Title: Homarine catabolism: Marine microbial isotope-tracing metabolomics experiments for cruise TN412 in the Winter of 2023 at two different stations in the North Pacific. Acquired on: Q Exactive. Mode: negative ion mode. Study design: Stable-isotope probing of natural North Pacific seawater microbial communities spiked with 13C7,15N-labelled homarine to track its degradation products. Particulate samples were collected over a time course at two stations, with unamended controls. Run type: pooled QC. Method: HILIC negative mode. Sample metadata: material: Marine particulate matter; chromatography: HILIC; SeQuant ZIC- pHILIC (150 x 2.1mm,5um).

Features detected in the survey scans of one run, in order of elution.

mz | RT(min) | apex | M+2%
238.128 | 6.48 | 5.1e4 | -
135.075 | 6.48 | 4.7e4 | -
96.032 | 6.50 | 6.2e4 | -
61.017 | 6.51 | 3.2e5 | -
164.071 | 6.53 | 2.1e5 | -
367.882 | 6.53 | 4.7e4 | -
347.886 | 6.55 | 6.3e4 | -
117.091 | 6.55 | 5.6e4 | -
135.970 | 6.56 | 6.4e4 | -
108.019 | 6.62 | 5.6e5 | -
134.071 | 6.62 | 5.6e5 | -
149.046 | 6.62 | 5.4e5 | -
202.073 | 6.62 | 5.4e5 | -
96.056 | 6.62 | 5.3e5 | -
93.008 | 6.62 | 5.1e5 | -
200.094 | 6.62 | 4.8e5 | -
161.046 | 6.62 | 4.6e5 | -
198.078 | 6.62 | 4.2e5 | -
184.062 | 6.62 | 4.2e5 | -
216.089 | 6.62 | 3.8e5 | -
135.055 | 6.62 | 3.7e5 | -
111.019 | 6.62 | 3.6e5 | -
146.035 | 6.62 | 3.5e5 | -
162.078 | 6.62 | 3.5e5 | -
334.897 | 6.62 | 3.4e5 | -
174.078 | 6.62 | 3.3e5 | -
104.024 | 6.62 | 3.2e5 | -
112.040 | 6.62 | 3.1e5 | -
185.083 | 6.62 | 3.0e5 | -
213.089 | 6.62 | 2.9e5 | -
201.078 | 6.62 | 2.9e5 | -
158.046 | 6.62 | 2.9e5 | -
148.062 | 6.62 | 2.8e5 | -
151.062 | 6.62 | 2.7e5 | -
166.061 | 6.62 | 2.6e5 | -
188.057 | 6.62 | 2.4e5 | -
204.089 | 6.62 | 2.4e5 | -
94.004 | 6.62 | 2.4e5 | -
210.078 | 6.62 | 2.4e5 | -
74.993 | 6.62 | 2.3e5 | -
230.105 | 6.62 | 2.2e5 | -
215.105 | 6.62 | 2.2e5 | -
228.089 | 6.62 | 2.2e5 | -
164.046 | 6.62 | 2.1e5 | -
203.093 | 6.62 | 2.1e5 | -
113.035 | 6.62 | 2.1e5 | -
139.050 | 6.62 | 2.1e5 | -
149.082 | 6.62 | 2.0e5 | -
140.046 | 6.62 | 2.0e5 | -
174.067 | 6.62 | 2.0e5 | -
137.046 | 6.62 | 1.9e5 | -
223.073 | 6.62 | 1.9e5 | -
188.094 | 6.62 | 1.9e5 | -
201.089 | 6.62 | 1.9e5 | -
127.050 | 6.62 | 1.8e5 | -
122.071 | 6.62 | 1.8e5 | -
126.066 | 6.62 | 1.8e5 | -
211.074 | 6.62 | 1.8e5 | -
147.030 | 6.62 | 1.8e5 | -
84.027 | 6.62 | 1.8e5 | -
96.959 | 6.62 | 1.7e5 | -
112.051 | 6.62 | 1.7e5 | -
146.046 | 6.62 | 1.7e5 | -
169.051 | 6.62 | 1.6e5 | -
241.084 | 6.62 | 1.6e5 | -
243.100 | 6.62 | 1.6e5 | -
255.100 | 6.62 | 1.6e5 | -
218.104 | 6.62 | 1.5e5 | -
142.040 | 6.62 | 1.5e5 | -
151.050 | 6.62 | 1.5e5 | -
137.082 | 6.62 | 1.5e5 | -
115.029 | 6.62 | 1.5e5 | -
117.045 | 6.62 | 1.5e5 | -
191.057 | 6.62 | 1.4e5 | -
218.068 | 6.62 | 1.4e5 | -
72.992 | 6.62 | 1.4e5 | -
139.062 | 6.62 | 1.3e5 | -
119.035 | 6.62 | 1.3e5 | -
229.084 | 6.62 | 1.3e5 | -
217.073 | 6.62 | 1.3e5 | -
178.073 | 6.62 | 1.3e5 | -
180.957 | 6.62 | 1.2e5 | -
252.100 | 6.62 | 1.2e5 | -
215.093 | 6.62 | 1.2e5 | -
158.035 | 6.62 | 1.2e5 | -
155.035 | 6.62 | 1.2e5 | -
226.073 | 6.62 | 1.2e5 | -
227.105 | 6.62 | 1.1e5 | -
149.071 | 6.62 | 1.1e5 | -
214.081 | 6.62 | 1.1e5 | -
207.088 | 6.62 | 1.1e5 | -
125.071 | 6.62 | 1.1e5 | -
214.109 | 6.62 | 1.0e5 | -
177.041 | 6.62 | 1.0e5 | -
240.100 | 6.62 | 1.0e5 | -
240.089 | 6.62 | 1.0e5 | -
93.020 | 6.62 | 1.0e5 | -
244.084 | 6.62 | 1.0e5 | -
220.084 | 6.62 | 9.5e4 | -
172.051 | 6.62 | 9.3e4 | -
